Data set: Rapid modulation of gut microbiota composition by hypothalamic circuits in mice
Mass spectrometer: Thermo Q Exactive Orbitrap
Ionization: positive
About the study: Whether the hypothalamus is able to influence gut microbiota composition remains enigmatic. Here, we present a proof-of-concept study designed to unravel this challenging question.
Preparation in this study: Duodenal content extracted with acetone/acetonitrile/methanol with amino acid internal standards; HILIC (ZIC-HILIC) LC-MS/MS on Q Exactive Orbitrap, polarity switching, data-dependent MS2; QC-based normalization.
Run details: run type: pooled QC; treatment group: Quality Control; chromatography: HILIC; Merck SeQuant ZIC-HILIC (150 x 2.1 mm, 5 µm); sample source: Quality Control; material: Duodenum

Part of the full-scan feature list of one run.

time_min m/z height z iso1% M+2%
15.85 388.254 1.3e5 - - -
15.85 199.975 7.0e4 - - -
15.85 158.964 6.5e4 - - -
15.85 464.253 6.1e4 - - -
15.85 342.177 5.9e4 - - -
15.85 172.956 3.7e4 - - -
15.85 159.124 2.7e4 - - -
15.90 66.034 2.2e5 - - -
15.90 347.228 1.5e5 - - -
15.90 142.948 8.2e4 - - -
15.90 168.025 7.2e4 - - -
15.90 123.040 4.2e4 - - -
15.90 414.271 3.8e4 - - -
15.96 130.159 1.0e6 - - -
15.96 141.113 7.5e5 - - -
15.96 123.055 6.7e5 - - -
15.96 107.967 3.8e5 - - -
15.96 136.048 3.2e5 - - -
15.96 165.051 2.7e5 1 12 16
15.96 271.152 2.7e5 2 22 -
15.96 192.062 1.5e5 - - -
15.96 541.298 1.4e5 - - -
15.96 418.265 1.2e5 - - -
15.96 125.107 7.1e4 - - -
15.96 192.944 5.0e4 - - -
15.96 158.117 4.3e4 - - -
15.96 149.074 4.3e4 - - -
15.96 114.128 4.1e4 - - -
15.96 73.076 3.6e4 - - -
15.96 201.991 3.3e4 - - -
15.96 201.123 3.1e4 - - -
15.96 140.107 2.9e4 - - -
15.96 377.299 2.6e4 - - -
15.96 131.120 2.5e4 - - -
15.96 112.039 2.5e4 - - -
16.01 260.197 8.0e5 - - -
16.01 170.092 7.0e5 1 8 4
16.01 132.077 3.3e5 - - -
16.01 153.033 1.4e5 - - -
16.01 84.066 4.9e4 - - -
16.01 117.102 3.9e4 - - -
16.01 115.073 3.8e4 - - -
16.01 95.063 3.7e4 - - -
16.06 259.086 9.1e5 - - -
16.06 345.224 8.6e4 - - -
16.06 610.539 4.1e4 - - -
16.06 140.070 3.9e4 - - -
16.06 175.117 3.2e4 - - -
16.06 143.118 2.9e4 - - -
16.06 443.224 2.8e4 - - -
16.06 174.112 2.7e4 - - -
16.12 122.084 6.6e5 - - -
16.12 125.071 1.8e5 - - -
16.12 294.217 8.6e4 - - -
16.12 331.208 7.8e4 - - -
16.12 375.234 7.2e4 - - -
16.12 324.166 6.0e4 - - -
16.12 205.119 5.1e4 - - -
16.12 329.218 4.5e4 - - -
16.12 85.076 4.3e4 - - -
16.12 196.097 3.6e4 - - -
16.12 109.076 3.1e4 - - -
16.17 110.071 1.1e6 1 6 -
16.17 164.085 9.7e5 - - -
16.17 311.146 1.9e5 - - -
16.17 342.139 1.5e5 - - -
16.17 269.135 8.4e4 - - -
16.17 167.092 7.5e4 - - -
16.17 306.279 6.7e4 - - -
16.17 203.044 5.4e4 - - -
16.17 180.102 5.3e4 - - -
16.17 233.063 4.5e4 - - -
16.17 216.014 4.4e4 - - -
16.17 127.032 4.2e4 - - -
16.17 388.305 3.5e4 - - -
16.17 192.108 3.0e4 - - -
16.22 187.070 8.9e5 - - -
16.22 123.055 6.0e5 - - -
16.22 157.074 3.2e5 - - -
16.22 200.041 2.8e5 - - -
16.22 164.091 2.6e5 - - -
16.22 306.159 2.4e5 - - -
16.22 156.070 2.2e5 - - -
16.22 320.157 2.0e5 - - -
16.22 209.052 1.9e5 - - -
16.22 156.082 1.5e5 - - -
16.22 165.095 1.4e5 - - -
16.22 256.001 1.2e5 - - -
16.22 317.218 1.2e5 - - -
16.22 93.045 1.1e5 - - -
16.22 165.080 9.5e4 - - -
16.22 333.128 9.4e4 - - -
16.22 224.051 7.7e4 - - -
16.22 194.032 6.7e4 - - -
16.22 374.076 5.8e4 - - -
16.22 339.142 5.1e4 - - -
16.22 365.065 4.9e4 - - -
16.22 186.066 4.3e4 - - -
16.22 277.983 4.3e4 - - -
16.22 165.102 4.0e4 - - -
16.22 272.991 3.7e4 - - -
16.22 162.058 2.6e4 - - -
16.27 274.212 1.2e5 - - -
16.27 265.012 6.8e4 - - -
16.27 208.181 5.9e4 - - -
16.27 282.279 4.2e4 - - -
16.27 245.972 4.1e4 - - -
16.27 299.182 3.1e4 - - -
16.27 285.018 3.0e4 - - -
16.27 116.073 2.8e4 - - -
16.33 345.224 7.0e4 - - -
16.33 83.069 3.1e4 - - -
16.38 253.129 8.3e4 - - -
16.43 124.087 1.9e5 - - -
16.43 161.128 1.2e5 - - -
16.43 286.995 3.0e4 - - -
16.43 147.984 2.7e4 - - -
16.49 79.990 8.3e5 - - -
16.49 94.062 6.6e5 - - -
16.49 175.144 6.4e5 - - -
16.49 91.058 6.1e5 - - -
16.49 84.057 4.6e5 - - -
16.49 83.058 4.1e5 - - -
16.49 125.076 3.9e5 - - -
16.49 66.034 2.4e5 - - -
16.49 79.043 2.3e5 - - -
16.49 114.063 2.3e5 - - -
16.49 347.228 1.7e5 - - -
16.49 303.202 1.5e5 - - -
16.49 133.032 1.3e5 - - -
16.49 117.066 1.1e5 - - -
16.49 92.059 9.6e4 - - -
16.49 110.060 9.2e4 - - -
16.49 358.184 8.4e4 - - -
16.49 114.034 8.1e4 - - -
16.49 260.096 7.7e4 - - -
16.49 121.081 7.7e4 - - -
16.49 150.077 6.9e4 - - -
16.49 114.055 6.8e4 - - -
16.49 87.044 5.2e4 - - -
16.49 155.069 4.2e4 - - -
16.49 282.119 2.9e4 - - -
16.49 377.299 2.5e4 - - -
16.54 74.060 1.1e6 - - -
16.54 197.101 9.2e5 1 6 -
16.54 156.072 7.0e5 - - -
16.54 184.124 5.9e5 - - -
16.54 111.055 5.4e5 - - -
16.54 146.081 5.1e5 - - -
16.54 349.230 4.5e5 - - -
16.54 359.238 3.7e5 - - -
16.54 207.109 3.2e5 - - -
16.54 489.114 2.9e5 1 16 -
16.54 130.097 2.2e5 - - -
16.54 146.165 2.1e5 - - -
16.54 184.130 2.1e5 - - -
16.54 371.212 1.5e5 - - -
16.54 381.221 1.4e5 - - -
16.54 158.092 1.3e5 - - -
16.54 219.083 1.1e5 - - -
16.54 89.071 1.1e5 - - -
16.54 275.043 9.4e4 - - -
16.54 103.087 8.4e4 - - -
16.54 180.087 8.2e4 - - -
16.54 121.084 8.0e4 - - -
16.54 152.054 8.0e4 - - -
16.54 129.105 7.9e4 - - -
16.54 121.069 6.7e4 - - -
16.54 228.196 6.4e4 - - -
16.54 157.109 4.9e4 - - -
16.54 229.091 4.5e4 - - -
16.54 348.310 3.1e4 - - -
16.54 269.107 3.1e4 - - -
16.54 295.077 2.9e4 - - -
16.54 283.103 2.8e4 - - -
16.54 219.134 2.6e4 - - -
16.54 106.068 2.5e4 - - -
16.60 274.187 5.3e5 1 14 -
16.60 375.235 1.9e5 - - -
16.60 120.095 1.8e5 - - -
16.60 83.081 1.4e5 - - -
16.60 282.078 8.4e4 - - -
16.60 278.153 7.4e4 - - -
16.60 154.072 3.9e4 - - -
16.60 137.065 3.7e4 - - -
16.60 123.099 3.0e4 - - -
16.60 149.071 2.9e4 - - -
16.60 115.050 2.7e4 - - -
16.60 174.124 2.6e4 - - -
16.65 170.092 5.1e5 - - -
16.65 511.096 4.9e4 - - -
16.65 506.492 2.5e4 - - -
16.65 126.102 2.5e4 - - -
16.70 257.124 5.4e5 - - -
16.70 246.181 2.6e5 - - -
16.70 260.171 1.5e5 - - -
16.70 338.182 1.4e5 - - -
16.70 241.129 8.3e4 - - -
16.70 181.133 5.9e4 - - -
16.76 268.104 2.4e5 - - -
16.76 114.062 2.0e5 - - -
16.76 206.055 1.5e5 - - -
16.76 317.218 1.5e5 - - -
16.76 165.925 4.2e4 - - -
16.76 374.239 3.9e4 - - -
16.76 291.032 3.6e4 - - -
16.76 199.132 3.4e4 - - -
16.76 183.965 2.9e4 - - -
16.76 145.097 2.8e4 - - -
16.81 122.084 7.8e5 - - -
16.81 249.096 7.4e4 - - -
16.81 155.118 4.2e4 - - -
16.81 182.139 2.6e4 - - -
16.81 285.665 2.5e4 - - -
16.86 570.324 2.4e5 1 32 -
16.86 347.228 1.2e5 - - -
16.86 83.040 1.0e5 - - -
16.86 294.217 9.4e4 - - -
16.86 333.213 7.5e4 - - -
16.92 141.113 6.0e5 - - -
16.92 136.048 5.4e5 - - -
16.92 214.647 3.8e5 2 21 -
16.92 242.642 1.5e5 - - -
16.92 343.208 1.4e5 - - -
16.92 264.027 4.9e4 - - -
16.92 154.097 2.5e4 - - -
16.97 357.249 1.0e6 1 16 -
16.97 137.103 9.5e5 - - -
16.97 154.124 4.7e5 - - -
16.97 102.091 4.0e5 - - -
16.97 272.171 3.4e5 - - -
16.97 232.165 3.0e5 - - -
16.97 169.095 2.8e5 - - -
16.97 191.077 2.4e5 - - -
16.97 83.080 1.6e5 - - -
16.97 129.102 1.6e5 - - -
16.97 187.180 1.5e5 - - -
16.97 216.207 1.4e5 - - -
16.97 177.109 1.4e5 - - -
16.97 154.130 1.3e5 - - -
16.97 148.110 1.3e5 - - -
16.97 247.037 1.3e5 - - -
16.97 199.091 1.1e5 - - -
16.97 315.200 9.8e4 - - -
16.97 160.097 9.2e4 - - -
16.97 312.177 8.9e4 - - -
16.97 276.192 7.1e4 - - -
16.97 152.022 6.5e4 - - -
16.97 237.008 6.1e4 - - -
16.97 269.019 5.8e4 - - -
16.97 342.177 5.0e4 - - -
16.97 255.051 4.8e4 - - -
16.97 276.054 4.2e4 - - -
16.97 373.219 3.8e4 - - -
16.97 215.125 2.6e4 - - -
16.97 81.049 2.5e4 - - -
17.02 438.234 3.6e4 - - -
17.08 369.249 2.2e5 - - -
17.08 95.063 3.1e4 - - -
17.13 246.181 4.4e5 1 11 -
17.13 185.630 9.0e4 - - -
17.13 361.219 4.0e4 - - -
17.13 201.123 2.6e4 - - -
17.13 192.108 2.6e4 - - -
17.19 118.066 4.0e5 - - -
17.19 205.155 1.4e5 - - -
17.19 279.106 9.3e4 - - -
17.19 475.241 8.2e4 - - -
17.19 290.182 7.3e4 - - -
17.19 241.129 6.7e4 - - -
17.19 215.139 4.0e4 - - -
17.19 139.095 3.0e4 - - -
17.19 231.170 2.7e4 - - -
17.19 149.074 2.6e4 - - -
17.24 257.124 2.9e5 - - -
17.24 329.193 5.6e4 - - -
17.29 173.128 4.5e4 - - -
17.29 149.071 3.0e4 - - -
17.35 141.113 6.4e5 - - -
17.35 128.071 5.5e5 1 9 -
17.35 115.087 2.0e5 - - -
17.35 66.034 1.9e5 - - -
17.35 260.197 1.9e5 - - -
17.35 135.088 1.8e5 - - -
17.35 317.193 1.5e5 - - -
17.35 110.060 9.9e4 - - -
17.35 244.165 8.2e4 - - -
17.35 246.156 6.9e4 - - -
17.35 345.213 6.0e4 - - -
17.35 177.061 5.8e4 - - -
17.35 81.025 4.6e4 - - -
17.35 110.055 3.4e4 - - -
17.35 96.057 3.3e4 - - -
17.40 338.182 1.4e5 - - -
17.40 114.100 5.6e4 - - -
17.40 239.149 3.0e4 - - -
17.51 136.062 5.5e5 - - -
17.51 178.123 6.7e4 - - -
17.51 151.087 3.4e4 - - -
17.51 426.321 3.3e4 - - -
17.51 112.039 3.0e4 - - -
17.51 85.076 2.7e4 - - -
17.51 166.097 2.6e4 - - -
17.51 166.072 2.6e4 - - -
17.51 131.129 2.6e4 - - -
17.56 123.055 9.1e5 - - -
17.56 758.567 2.6e4 - - -
17.62 62.060 4.5e5 - - -
17.62 284.135 1.5e5 - - -
17.62 310.176 6.6e4 - - -
17.62 137.107 3.0e4 - - -
17.62 92.110 2.8e4 - - -
17.62 143.118 2.6e4 - - -
17.67 88.076 1.1e6 - - -
17.67 83.058 2.6e5 - - -
17.67 288.228 2.3e5 - - -
17.67 66.034 2.2e5 - - -
17.67 114.063 1.8e5 - - -
17.67 270.119 1.7e5 - - -
17.67 243.108 1.6e5 - - -
17.67 114.034 7.0e4 - - -
17.67 218.150 5.4e4 - - -
17.67 96.057 3.9e4 - - -
17.67 506.492 2.8e4 - - -
17.72 213.098 5.0e5 - - -
17.72 235.080 8.4e4 - - -
17.72 292.101 6.4e4 - - -
17.72 82.053 5.3e4 - - -
17.72 213.639 4.6e4 - - -
17.72 164.920 4.5e4 - - -
17.72 153.113 4.3e4 - - -
17.72 132.003 3.6e4 - - -
17.72 150.128 3.2e4 - - -
17.78 114.069 4.0e5 - - -
17.78 289.187 1.1e5 - - -
17.83 138.102 3.4e4 - - -
17.83 333.188 3.1e4 - - -
17.88 146.980 6.1e5 - - -
17.88 90.977 1.5e5 - - -
17.88 142.938 7.1e4 - - -
17.88 331.197 6.5e4 - - -
17.88 634.540 5.8e4 - - -
17.94 246.156 5.4e5 - - -
17.94 513.308 8.3e4 - - -
17.94 268.138 4.4e4 - - -
17.94 173.165 3.3e4 - - -
17.99 142.948 1.2e5 - - -
17.99 81.042 1.0e5 - - -
17.99 167.118 5.2e4 - - -
17.99 166.123 3.1e4 - - -
18.04 302.243 8.7e4 - - -
18.04 319.197 7.1e4 - - -
18.04 95.063 3.0e4 - - -
18.10 276.166 6.0e5 1 9 -
18.10 298.148 6.7e4 - - -
18.10 83.069 3.5e4 - - -
18.15 349.207 1.5e5 - - -
18.15 232.140 1.4e5 - - -
18.15 371.189 4.2e4 - - -
18.15 275.171 3.8e4 - - -
18.20 170.165 4.6e5 1 10 -
18.20 199.143 1.1e5 - - -
18.20 305.181 8.9e4 - - -
18.20 234.956 3.0e4 - - -
18.20 174.124 2.6e4 - - -
18.31 218.150 5.0e5 - - -
18.31 240.131 1.0e5 - - -
18.31 526.360 4.8e4 - - -
18.31 114.055 4.8e4 - - -
18.31 137.103 4.0e4 - - -
18.31 139.098 3.3e4 - - -
18.31 156.102 2.6e4 - - -
18.31 324.289 2.6e4 - - -
18.31 230.186 2.6e4 - - -
18.42 289.161 6.3e4 - - -
18.42 303.177 5.5e4 - - -
18.47 248.160 8.3e5 1 11 -
18.47 161.128 5.3e5 - - -
18.47 60.081 2.6e5 - - -
18.47 270.142 1.9e5 - - -
18.47 144.102 1.0e5 - - -
18.47 291.184 6.8e4 - - -
18.47 81.065 3.6e4 - - -
18.53 139.098 1.1e5 - - -
18.53 202.155 2.5e4 - - -
18.58 204.134 1.8e5 - - -
18.58 122.071 3.9e4 - - -
18.58 81.026 3.6e4 - - -
18.58 192.061 2.5e4 - - -
18.63 262.150 4.5e5 - - -
18.63 246.156 1.4e5 - - -
18.63 284.132 8.0e4 - - -
18.74 218.149 1.5e5 - - -
18.74 261.155 1.0e5 - - -
18.74 191.928 2.8e4 - - -
18.74 335.192 2.6e4 - - -
18.80 151.061 1.2e6 - - -
18.80 130.086 7.8e5 - - -
18.80 102.091 5.4e5 - - -
18.80 79.029 4.4e5 - - -
